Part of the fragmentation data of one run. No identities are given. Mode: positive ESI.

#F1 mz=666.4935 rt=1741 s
{115.078 = 262, 117.090 = 999, 270.705 = 408, 291.220 = 428, 293.206 = 246, 302.236 = 198, 309.200 = 246, 311.239 = 345, 314.242 = 202, 316.115 = 250, 337.230 = 341, 349.259 = 611, 365.286 = 210, 369.236 = 226, 378.305 = 198, 381.265 = 230, 407.304 = 595, 423.322 = 337, 432.372 = 337, 456.222 = 238, 465.358 = 305, 467.281 = 222, 473.329 = 290, 482.373 = 258, 500.324 = 274, 512.401 = 246, 531.323 = 218, 551.500 = 206, 558.452 = 234, 579.826 = 206, 585.474 = 274, 614.450 = 270, 618.449 = 206, 653.519 = 206, 663.520 = 491, 664.448 = 749}

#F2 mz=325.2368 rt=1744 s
{94.059 = 21, 96.077 = 30, 104.057 = 18, 105.058 = 18, 107.077 = 16, 110.099 = 19, 111.077 = 22, 117.064 = 22, 120.085 = 24, 123.102 = 16, 130.155 = 22, 167.102 = 22, 254.174 = 20, 255.227 = 17, 264.267 = 68, 277.206 = 13, 282.275 = 288, 283.295 = 37, 284.279 = 20, 289.270 = 13, 291.344 = 19, 295.729 = 10, 309.232 = 20, 323.212 = 47, 325.238 = 999}

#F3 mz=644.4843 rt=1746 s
{105.067 = 294, 117.093 = 417, 283.211 = 294, 291.207 = 999, 296.239 = 390, 299.059 = 267, 325.226 = 630, 333.242 = 272, 335.173 = 326, 349.259 = 609, 353.261 = 470, 357.232 = 347, 364.170 = 320, 369.249 = 283, 381.307 = 310, 383.221 = 288, 397.283 = 358, 400.285 = 304, 407.294 = 876, 408.297 = 390, 410.988 = 337, 429.247 = 726, 433.357 = 310, 438.336 = 326, 441.339 = 288, 460.328 = 635, 467.333 = 395, 478.316 = 294, 523.379 = 310, 579.402 = 294, 601.420 = 283, 627.466 = 678, 629.411 = 278, 641.403 = 561, 641.540 = 337, 642.486 = 940}

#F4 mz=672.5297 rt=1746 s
{109.097 = 61, 272.155 = 54, 276.151 = 52, 291.220 = 80, 301.267 = 92, 302.274 = 80, 305.246 = 81, 309.179 = 130, 313.207 = 86, 316.117 = 209, 317.129 = 74, 323.189 = 60, 331.270 = 56, 371.228 = 74, 397.236 = 59, 399.258 = 188, 400.275 = 99, 411.357 = 149, 415.250 = 120, 423.303 = 351, 424.298 = 72, 425.329 = 74, 455.282 = 126, 473.294 = 719, 474.306 = 186, 525.378 = 229, 547.350 = 76, 557.468 = 61, 583.430 = 83, 638.430 = 60, 655.487 = 237, 656.487 = 76, 659.464 = 120, 669.357 = 68, 670.523 = 144, 672.524 = 999}

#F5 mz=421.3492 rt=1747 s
{95.083 = 198, 105.065 = 108, 107.094 = 126, 111.008 = 108, 113.090 = 108, 138.999 = 191, 149.105 = 148, 248.134 = 112, 273.105 = 133, 273.256 = 108, 278.211 = 256, 281.201 = 105, 282.830 = 123, 286.024 = 130, 296.231 = 393, 303.108 = 155, 303.199 = 133, 306.275 = 170, 315.135 = 105, 321.149 = 184, 330.235 = 133, 353.247 = 130, 365.305 = 209, 366.318 = 220, 367.296 = 144, 369.307 = 148, 378.150 = 123, 378.309 = 115, 379.310 = 101, 379.801 = 126, 382.408 = 141, 385.319 = 173, 387.348 = 130, 403.327 = 206, 407.323 = 216, 419.314 = 999}

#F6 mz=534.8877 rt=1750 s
{101.056 = 924, 105.007 = 161, 117.088 = 157, 121.123 = 178, 130.070 = 153, 137.126 = 178, 147.084 = 153, 182.977 = 157, 281.249 = 275, 283.260 = 175, 286.215 = 164, 298.353 = 264, 299.263 = 314, 305.263 = 275, 335.245 = 153, 347.244 = 171, 357.146 = 375, 367.170 = 239, 373.300 = 175, 375.311 = 161, 380.349 = 178, 383.294 = 203, 399.210 = 171, 400.276 = 514, 401.243 = 178, 444.242 = 182, 449.313 = 225, 491.341 = 278, 500.326 = 207, 507.014 = 175, 515.363 = 221, 516.472 = 200, 517.235 = 289, 519.241 = 246, 532.474 = 353, 533.291 = 999}

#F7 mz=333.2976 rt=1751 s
{81.925 = 214, 93.066 = 500, 105.033 = 300, 108.045 = 999, 130.034 = 300, 177.091 = 178, 181.916 = 171, 200.134 = 114, 235.730 = 64, 272.102 = 385, 272.255 = 93, 272.763 = 136, 296.244 = 285, 300.703 = 64, 303.229 = 150, 313.291 = 228, 317.221 = 342, 322.951 = 57, 327.132 = 228, 331.096 = 185, 331.205 = 200}

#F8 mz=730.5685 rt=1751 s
{103.035 = 417, 105.066 = 236, 113.057 = 219, 119.066 = 202, 265.171 = 236, 270.035 = 229, 273.234 = 393, 317.275 = 335, 357.137 = 359, 367.236 = 373, 411.267 = 233, 423.329 = 551, 424.351 = 257, 425.323 = 304, 426.308 = 216, 449.278 = 233, 453.298 = 246, 463.354 = 640, 471.300 = 198, 485.365 = 291, 517.291 = 992, 518.298 = 246, 521.412 = 246, 523.308 = 346, 537.476 = 342, 538.324 = 192, 538.520 = 417, 539.503 = 291, 582.138 = 233, 712.525 = 411, 713.541 = 999, 714.525 = 510, 715.526 = 311, 727.334 = 322, 727.530 = 315, 728.463 = 749}

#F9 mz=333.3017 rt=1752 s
{87.960 = 161, 91.051 = 999, 101.057 = 471, 105.952 = 195, 106.072 = 494, 107.095 = 746, 108.042 = 539, 109.104 = 551, 119.038 = 230, 135.114 = 390, 143.082 = 494, 272.078 = 678, 287.167 = 264, 292.360 = 241, 313.268 = 632, 313.380 = 287, 316.294 = 195, 330.281 = 253, 331.224 = 425}

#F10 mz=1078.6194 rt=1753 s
{101.053 = 49, 111.042 = 59, 115.078 = 26, 117.088 = 79, 129.057 = 26, 297.136 = 31, 299.221 = 622, 300.226 = 153, 355.170 = 45, 373.186 = 700, 374.183 = 142, 375.186 = 44, 413.211 = 102, 431.226 = 135, 432.231 = 30, 483.221 = 24, 485.310 = 289, 486.319 = 118, 541.270 = 29, 559.275 = 183, 560.279 = 98, 561.277 = 27, 599.287 = 28, 617.315 = 65, 653.356 = 37, 671.403 = 62, 672.407 = 46, 693.382 = 37, 745.350 = 54, 785.344 = 25, 839.433 = 34, 857.485 = 26, 1043.559 = 48, 1044.585 = 47, 1063.784 = 26, 1078.612 = 999}

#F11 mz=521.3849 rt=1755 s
{97.097 = 143, 117.088 = 92, 133.085 = 696, 136.063 = 90, 177.106 = 85, 265.163 = 80, 270.073 = 531, 283.171 = 99, 285.278 = 495, 286.287 = 109, 288.086 = 999, 289.083 = 80, 300.105 = 106, 301.079 = 84, 309.194 = 303, 310.243 = 89, 327.201 = 149, 329.313 = 133, 330.132 = 210, 330.310 = 113, 344.078 = 147, 353.220 = 136, 370.377 = 90, 374.112 = 121, 384.237 = 85, 397.248 = 86, 404.132 = 241, 441.260 = 275, 446.175 = 147, 459.275 = 140, 485.344 = 91, 491.328 = 85, 503.304 = 274, 503.469 = 86, 519.309 = 149}

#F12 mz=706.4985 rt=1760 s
{101.051 = 12, 105.026 = 18, 264.101 = 25, 266.201 = 12, 287.232 = 13, 316.118 = 16, 353.262 = 16, 367.110 = 48, 374.160 = 13, 375.214 = 35, 376.304 = 16, 377.300 = 95, 378.309 = 26, 379.300 = 17, 379.396 = 12, 393.327 = 12, 403.835 = 12, 416.926 = 12, 481.341 = 13, 505.326 = 14, 533.428 = 14, 537.489 = 37, 541.372 = 12, 660.482 = 96, 661.478 = 41, 678.510 = 50, 679.476 = 31, 680.494 = 38, 686.446 = 11, 689.301 = 12, 689.494 = 15, 693.180 = 45, 703.518 = 21, 704.526 = 40, 704.776 = 26, 706.498 = 999}

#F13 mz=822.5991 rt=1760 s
{115.070 = 96, 118.085 = 87, 163.103 = 90, 291.228 = 202, 292.235 = 137, 307.186 = 79, 309.204 = 101, 335.043 = 79, 341.327 = 179, 353.253 = 326, 357.139 = 263, 358.138 = 88, 406.290 = 92, 423.304 = 422, 439.357 = 78, 440.326 = 108, 449.363 = 76, 452.306 = 83, 455.323 = 76, 467.270 = 87, 470.245 = 78, 491.011 = 81, 493.127 = 301, 493.305 = 159, 494.351 = 105, 495.332 = 123, 518.270 = 90, 524.380 = 87, 563.581 = 92, 577.540 = 78, 585.951 = 110, 614.426 = 281, 615.446 = 83, 679.469 = 105, 806.582 = 180, 822.591 = 999}

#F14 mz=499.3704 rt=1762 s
{87.039 = 182, 105.066 = 324, 107.072 = 270, 109.057 = 165, 111.059 = 172, 130.057 = 176, 131.072 = 165, 133.092 = 516, 146.052 = 159, 259.109 = 176, 271.158 = 169, 275.082 = 162, 287.259 = 186, 288.260 = 226, 291.228 = 645, 305.249 = 159, 306.260 = 253, 309.191 = 388, 315.172 = 186, 318.262 = 186, 339.232 = 176, 346.292 = 294, 349.274 = 375, 353.293 = 230, 371.334 = 162, 391.354 = 216, 427.318 = 236, 461.335 = 233, 466.339 = 226, 481.478 = 203, 482.411 = 520, 483.378 = 581, 484.359 = 476, 496.380 = 176, 496.514 = 240, 497.318 = 999}

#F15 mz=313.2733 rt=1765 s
{91.052 = 71, 92.052 = 155, 93.076 = 222, 100.070 = 187, 106.061 = 62, 107.110 = 133, 109.099 = 102, 111.119 = 164, 119.083 = 102, 131.165 = 169, 132.091 = 191, 135.046 = 182, 149.077 = 284, 210.869 = 147, 254.092 = 169, 254.290 = 75, 258.246 = 324, 265.155 = 306, 268.149 = 293, 268.252 = 129, 270.214 = 160, 272.301 = 164, 279.162 = 147, 284.079 = 333, 294.158 = 111, 294.307 = 93, 294.703 = 62, 296.275 = 169, 297.216 = 151, 302.108 = 266, 307.881 = 84, 311.163 = 999, 311.369 = 89, 311.770 = 67}

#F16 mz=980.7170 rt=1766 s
{111.126 = 138, 113.074 = 118, 117.076 = 113, 133.118 = 95, 144.049 = 133, 270.124 = 102, 291.104 = 87, 397.242 = 108, 400.111 = 115, 406.268 = 102, 425.122 = 136, 425.260 = 87, 431.096 = 120, 449.316 = 123, 451.328 = 118, 453.337 = 136, 477.304 = 95, 490.338 = 97, 521.440 = 97, 523.413 = 118, 546.287 = 97, 547.390 = 128, 553.368 = 97, 555.265 = 95, 651.414 = 95, 656.494 = 118, 686.533 = 95, 723.495 = 105, 778.621 = 92, 801.194 = 102, 947.757 = 102, 964.649 = 177, 965.690 = 90, 966.652 = 113, 977.297 = 102, 980.710 = 999}

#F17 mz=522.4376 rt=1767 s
{95.089 = 37, 130.159 = 83, 145.121 = 999, 146.125 = 103, 270.072 = 263, 271.078 = 87, 288.083 = 351, 289.092 = 84, 289.246 = 40, 300.088 = 84, 301.090 = 34, 317.212 = 34, 344.079 = 150, 357.283 = 57, 388.124 = 31, 399.314 = 31, 404.133 = 76, 451.261 = 34, 481.362 = 127, 483.344 = 250, 484.349 = 123, 504.378 = 61, 505.405 = 58, 506.410 = 45, 520.172 = 288, 520.347 = 117}

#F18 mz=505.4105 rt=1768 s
{100.092 = 97, 101.055 = 95, 108.088 = 114, 123.128 = 109, 130.158 = 97, 133.084 = 103, 135.081 = 97, 136.057 = 97, 146.131 = 107, 274.181 = 103, 298.147 = 107, 302.203 = 101, 313.227 = 126, 316.337 = 97, 317.195 = 116, 328.263 = 105, 336.114 = 99, 337.138 = 97, 345.209 = 114, 349.275 = 124, 385.307 = 97, 392.278 = 114, 395.308 = 221, 404.302 = 95, 411.332 = 103, 430.388 = 101, 446.199 = 99, 453.412 = 143, 461.271 = 122, 465.316 = 444, 466.348 = 189, 467.364 = 164, 489.301 = 99, 502.372 = 356, 503.335 = 999, 503.812 = 116}

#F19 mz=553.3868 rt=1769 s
{103.038 = 16, 313.179 = 483, 314.182 = 96, 315.177 = 46, 341.179 = 84, 354.204 = 16, 355.317 = 26, 550.365 = 35, 550.619 = 15, 551.373 = 37, 551.616 = 26, 553.389 = 999}

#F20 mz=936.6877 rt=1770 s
{109.112 = 433, 117.095 = 444, 127.112 = 389, 129.065 = 533, 133.088 = 999, 163.936 = 389, 280.106 = 555, 285.261 = 400, 286.284 = 433, 307.216 = 466, 323.276 = 377, 376.216 = 422, 380.280 = 444, 381.274 = 411, 393.406 = 389, 394.312 = 755, 409.321 = 400, 410.334 = 377, 411.324 = 377, 413.260 = 389, 415.312 = 899, 423.316 = 455, 448.314 = 566, 450.276 = 466, 453.214 = 411, 457.325 = 544, 481.309 = 422, 483.228 = 710, 485.360 = 433, 521.329 = 422, 522.368 = 422, 541.327 = 477, 546.281 = 389, 602.370 = 389, 769.219 = 477, 921.669 = 966}

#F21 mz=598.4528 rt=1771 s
{103.039 = 213, 279.144 = 47, 297.167 = 40, 323.171 = 31, 339.197 = 116, 341.184 = 44, 350.267 = 30, 367.197 = 101, 385.205 = 999, 386.205 = 188, 387.203 = 43, 583.433 = 39, 595.393 = 44, 596.371 = 77, 598.451 = 429}

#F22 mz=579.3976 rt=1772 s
{99.045 = 6, 103.070 = 6, 106.996 = 6, 107.085 = 7, 112.083 = 7, 130.072 = 6, 135.080 = 6, 146.103 = 6, 255.229 = 8, 263.179 = 7, 265.062 = 6, 269.116 = 7, 269.246 = 7, 292.086 = 6, 295.689 = 7, 309.258 = 8, 340.277 = 6, 341.113 = 6, 345.202 = 9, 367.181 = 11, 413.305 = 6, 427.290 = 7, 441.324 = 13, 449.261 = 6, 482.376 = 9, 487.212 = 6, 495.314 = 13, 520.477 = 7, 541.364 = 6, 543.412 = 9, 562.489 = 6, 564.384 = 7, 576.393 = 8, 577.423 = 24, 577.565 = 15, 579.398 = 999}

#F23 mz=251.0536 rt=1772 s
{94.032 = 262, 104.042 = 440, 107.056 = 321, 131.043 = 999, 136.057 = 345, 244.737 = 83}

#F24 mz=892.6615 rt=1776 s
{113.077 = 185, 131.080 = 166, 251.053 = 189, 253.210 = 180, 275.182 = 175, 310.235 = 175, 325.351 = 225, 352.232 = 166, 378.269 = 194, 385.264 = 234, 391.230 = 175, 414.282 = 175, 423.195 = 180, 425.332 = 171, 437.319 = 171, 439.309 = 198, 444.246 = 162, 471.337 = 171, 481.358 = 194, 483.091 = 171, 499.465 = 175, 505.320 = 171, 542.397 = 203, 543.749 = 166, 553.386 = 333, 554.379 = 266, 614.457 = 266, 653.181 = 162, 667.428 = 225, 680.415 = 185, 801.711 = 243, 808.636 = 225, 866.192 = 166, 876.614 = 288, 877.624 = 999, 878.636 = 216}

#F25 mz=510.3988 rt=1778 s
{101.056 = 129, 103.037 = 447, 105.061 = 34, 109.096 = 48, 279.143 = 134, 297.154 = 999, 298.159 = 183, 327.203 = 49, 373.290 = 32, 475.371 = 44, 495.397 = 51, 508.342 = 74, 508.535 = 148}

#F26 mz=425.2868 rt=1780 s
{423.305 = 98, 425.287 = 999}

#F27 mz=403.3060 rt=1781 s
{94.072 = 205, 96.079 = 205, 101.056 = 533, 103.067 = 261, 105.067 = 166, 109.101 = 166, 110.062 = 289, 113.103 = 283, 127.073 = 183, 139.113 = 161, 150.021 = 200, 171.135 = 999, 174.102 = 189, 270.030 = 350, 274.076 = 194, 277.216 = 710, 278.218 = 161, 283.256 = 161, 284.192 = 294, 288.080 = 239, 295.230 = 660, 296.225 = 278, 297.248 = 205, 299.246 = 189, 334.154 = 183, 340.342 = 228, 348.944 = 161, 350.354 = 244, 365.306 = 255, 366.302 = 211, 369.287 = 183, 383.207 = 166, 385.193 = 161, 386.305 = 244, 389.322 = 255, 401.266 = 433}

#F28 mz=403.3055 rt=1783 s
{95.084 = 137, 101.045 = 208, 109.094 = 320, 113.032 = 111, 113.093 = 182, 122.020 = 93, 129.022 = 249, 138.882 = 100, 149.029 = 152, 157.138 = 186, 273.960 = 163, 277.211 = 999, 278.220 = 126, 281.241 = 186, 284.201 = 100, 287.311 = 97, 288.089 = 126, 293.283 = 137, 295.231 = 527, 296.228 = 141, 297.309 = 100, 312.281 = 156, 315.309 = 115, 330.314 = 134, 338.294 = 100, 339.310 = 119, 343.275 = 137, 359.245 = 119, 362.267 = 119, 365.320 = 126, 366.333 = 134, 383.409 = 111, 388.300 = 126, 400.287 = 104, 401.265 = 175, 403.301 = 591}

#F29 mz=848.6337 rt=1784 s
{97.089 = 49, 110.057 = 61, 117.096 = 59, 133.082 = 50, 255.196 = 56, 261.189 = 70, 270.203 = 50, 286.295 = 59, 321.284 = 55, 329.297 = 58, 357.139 = 79, 371.277 = 48, 372.228 = 49, 374.197 = 80, 377.271 = 54, 381.259 = 59, 423.318 = 164, 438.841 = 52, 441.319 = 70, 462.293 = 50, 466.329 = 64, 478.273 = 48, 517.283 = 75, 518.306 = 49, 555.464 = 48, 573.337 = 48, 674.354 = 49, 713.466 = 49, 714.426 = 80, 831.595 = 195, 832.601 = 608, 832.823 = 73, 833.601 = 262, 834.595 = 127, 836.398 = 52, 848.631 = 999}

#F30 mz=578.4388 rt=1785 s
{102.051 = 409, 104.995 = 933, 116.051 = 243, 117.094 = 566, 134.107 = 333, 136.076 = 219, 137.159 = 214, 262.213 = 252, 269.114 = 281, 269.238 = 224, 273.203 = 390, 274.187 = 281, 291.215 = 581, 294.195 = 319, 299.252 = 205, 325.178 = 200, 325.286 = 209, 326.293 = 238, 345.208 = 999, 349.257 = 780, 397.325 = 443, 407.306 = 367, 425.309 = 247, 431.229 = 209, 453.284 = 300, 465.338 = 942, 482.373 = 214, 484.372 = 209, 500.585 = 224, 524.376 = 219, 531.413 = 947, 532.401 = 828, 533.394 = 628, 542.359 = 209, 545.302 = 214, 576.451 = 562}

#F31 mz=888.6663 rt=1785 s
{133.090 = 746, 277.709 = 760, 279.179 = 464, 300.106 = 577, 306.733 = 549, 311.220 = 619, 335.217 = 929, 352.231 = 661, 357.138 = 802, 383.211 = 535, 392.125 = 535, 392.286 = 676, 393.210 = 549, 393.343 = 535, 433.159 = 591, 439.939 = 563, 449.349 = 520, 450.222 = 520, 461.352 = 676, 469.321 = 619, 484.267 = 563, 492.337 = 605, 500.308 = 478, 501.306 = 886, 502.343 = 999, 503.409 = 689, 504.382 = 506, 553.382 = 774, 555.358 = 549, 557.462 = 520, 560.057 = 520, 579.413 = 520, 580.382 = 478, 723.466 = 492, 874.602 = 520, 875.638 = 619}

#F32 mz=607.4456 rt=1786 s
{101.056 = 885, 102.059 = 58, 158.112 = 49, 281.051 = 40, 282.259 = 55, 283.269 = 75, 285.009 = 73, 285.185 = 42, 291.210 = 99, 299.060 = 255, 300.055 = 42, 307.268 = 388, 308.261 = 230, 309.273 = 69, 319.294 = 43, 327.197 = 45, 333.233 = 39, 349.255 = 61, 355.073 = 999, 356.072 = 68, 371.092 = 52, 413.195 = 142, 415.029 = 87, 418.987 = 58, 466.327 = 43, 495.299 = 76, 540.361 = 40, 560.412 = 48, 574.337 = 51, 577.122 = 52, 592.401 = 44, 599.469 = 39, 604.389 = 53, 605.379 = 127, 605.529 = 76, 605.897 = 42}

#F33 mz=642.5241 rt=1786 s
{96.049 = 166, 103.037 = 373, 107.076 = 186, 115.080 = 151, 117.103 = 206, 118.090 = 219, 271.035 = 119, 273.232 = 261, 274.236 = 131, 285.278 = 155, 291.225 = 153, 311.186 = 115, 317.270 = 604, 318.266 = 221, 329.289 = 127, 331.286 = 127, 335.274 = 884, 349.280 = 235, 369.271 = 127, 375.316 = 469, 389.320 = 127, 393.324 = 123, 409.350 = 159, 427.298 = 129, 429.235 = 166, 433.347 = 231, 439.317 = 186, 443.329 = 114, 489.295 = 150, 607.450 = 121, 623.495 = 365, 625.475 = 999, 626.470 = 403, 627.461 = 326, 639.353 = 136, 640.541 = 269}

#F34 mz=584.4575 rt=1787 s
{101.058 = 242, 102.062 = 63, 154.083 = 66, 270.036 = 63, 273.146 = 102, 283.270 = 55, 291.228 = 77, 293.181 = 57, 298.339 = 58, 300.155 = 486, 311.186 = 157, 315.290 = 181, 318.169 = 276, 327.181 = 57, 357.124 = 82, 368.398 = 56, 371.224 = 853, 372.228 = 258, 373.243 = 72, 407.313 = 63, 411.354 = 361, 412.357 = 238, 471.312 = 55, 511.406 = 68, 521.400 = 92, 539.413 = 74, 547.409 = 57, 556.432 = 200, 557.443 = 107, 566.416 = 999, 567.422 = 346, 568.437 = 75, 571.421 = 80, 582.400 = 62, 582.603 = 186, 584.456 = 312}

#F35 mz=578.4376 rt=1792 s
{104.997 = 202, 117.089 = 999, 119.046 = 82, 269.239 = 131, 273.186 = 107, 283.281 = 171, 291.216 = 862, 292.214 = 105, 296.107 = 175, 297.136 = 86, 309.237 = 83, 345.209 = 175, 349.257 = 529, 360.133 = 133, 387.146 = 128, 389.169 = 149, 407.298 = 482, 425.322 = 172, 427.358 = 94, 440.322 = 92, 445.373 = 340, 465.341 = 387, 466.350 = 114, 478.137 = 440, 479.332 = 89, 480.164 = 100, 507.191 = 102, 520.179 = 192, 523.383 = 228, 531.396 = 281, 532.422 = 106, 541.405 = 111, 542.404 = 94, 544.337 = 87, 576.412 = 139, 576.582 = 98}

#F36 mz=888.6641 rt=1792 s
{101.057 = 999, 115.069 = 297, 263.708 = 351, 277.722 = 351, 311.292 = 390, 328.799 = 453, 333.251 = 570, 351.258 = 398, 382.277 = 281, 383.186 = 304, 384.282 = 273, 416.502 = 320, 434.316 = 289, 439.764 = 328, 454.311 = 273, 465.326 = 336, 467.311 = 312, 471.141 = 273, 474.356 = 375, 481.394 = 297, 494.598 = 515, 495.291 = 273, 501.337 = 835, 502.367 = 351, 567.284 = 281, 615.460 = 304, 632.512 = 312, 645.939 = 312, 738.621 = 297, 749.622 = 421, 756.352 = 304, 789.614 = 297, 855.593 = 273, 872.616 = 382, 873.630 = 351, 874.646 = 726}

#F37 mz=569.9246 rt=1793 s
{121.022 = 70, 262.200 = 81, 265.270 = 81, 283.178 = 85, 285.227 = 100, 286.217 = 97, 297.105 = 215, 299.230 = 83, 306.716 = 74, 310.309 = 85, 312.314 = 112, 321.196 = 65, 349.252 = 66, 353.239 = 82, 357.142 = 125, 358.167 = 156, 371.219 = 381, 372.242 = 94, 391.320 = 69, 398.172 = 110, 403.094 = 65, 404.242 = 65, 415.235 = 67, 429.299 = 65, 435.318 = 118, 437.331 = 65, 483.333 = 65, 507.304 = 75, 515.369 = 85, 533.465 = 71, 534.399 = 94, 551.429 = 65, 554.553 = 65, 567.369 = 78, 567.626 = 999, 568.411 = 306}

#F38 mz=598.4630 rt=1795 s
{103.040 = 406, 115.071 = 195, 117.088 = 583, 125.126 = 115, 175.128 = 136, 262.193 = 156, 269.251 = 145, 273.242 = 419, 283.257 = 236, 285.275 = 283, 291.221 = 587, 329.305 = 218, 331.287 = 277, 335.250 = 130, 339.196 = 232, 343.756 = 115, 345.272 = 151, 349.262 = 262, 350.254 = 151, 367.268 = 126, 385.211 = 379, 389.328 = 167, 407.302 = 244, 415.234 = 117, 425.341 = 138, 465.345 = 245, 466.352 = 144, 479.407 = 124, 535.434 = 126, 566.414 = 139, 581.434 = 999, 582.432 = 342, 583.431 = 362, 595.380 = 474, 596.386 = 837, 596.567 = 614}

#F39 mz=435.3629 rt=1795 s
{91.048 = 616, 93.064 = 255, 95.077 = 244, 99.003 = 276, 100.109 = 468, 101.063 = 255, 105.066 = 308, 107.094 = 244, 108.088 = 255, 123.035 = 276, 141.105 = 207, 147.085 = 255, 166.060 = 244, 173.162 = 218, 251.063 = 212, 266.297 = 244, 267.213 = 218, 285.213 = 255, 295.218 = 382, 299.255 = 218, 331.193 = 234, 344.180 = 276, 352.345 = 287, 358.717 = 223, 364.353 = 436, 373.301 = 382, 380.324 = 255, 383.324 = 234, 385.177 = 218, 401.330 = 239, 403.320 = 366, 416.282 = 266, 418.341 = 218, 419.321 = 999, 421.380 = 319, 433.326 = 940}

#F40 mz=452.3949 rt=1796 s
{103.075 = 30, 105.065 = 42, 115.079 = 39, 131.104 = 55, 133.087 = 102, 135.146 = 42, 175.130 = 42, 211.152 = 33, 239.141 = 55, 262.214 = 31, 273.022 = 202, 274.050 = 34, 279.246 = 32, 288.156 = 54, 301.273 = 505, 302.141 = 30, 302.273 = 95, 303.270 = 33, 305.245 = 52, 319.285 = 52, 337.238 = 30, 339.218 = 38, 359.315 = 100, 377.327 = 87, 391.305 = 37, 396.255 = 32, 401.339 = 31, 413.183 = 999, 414.192 = 148, 417.314 = 39, 425.660 = 32, 433.344 = 53, 435.374 = 186, 436.380 = 76, 437.359 = 38, 450.389 = 113}

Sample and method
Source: Bacteria (unidentified marine isolate)
Acquired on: micrOTOF-Q II
Study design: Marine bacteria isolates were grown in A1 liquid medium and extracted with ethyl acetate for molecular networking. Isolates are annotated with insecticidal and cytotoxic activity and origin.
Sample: method: C18 reverse phase, ESI positive, micrOTOF-Q II; material: bacterial culture extract; insecticidal activity class: C; extract: ethyl acetate; medium: A1 liquid medium
Project: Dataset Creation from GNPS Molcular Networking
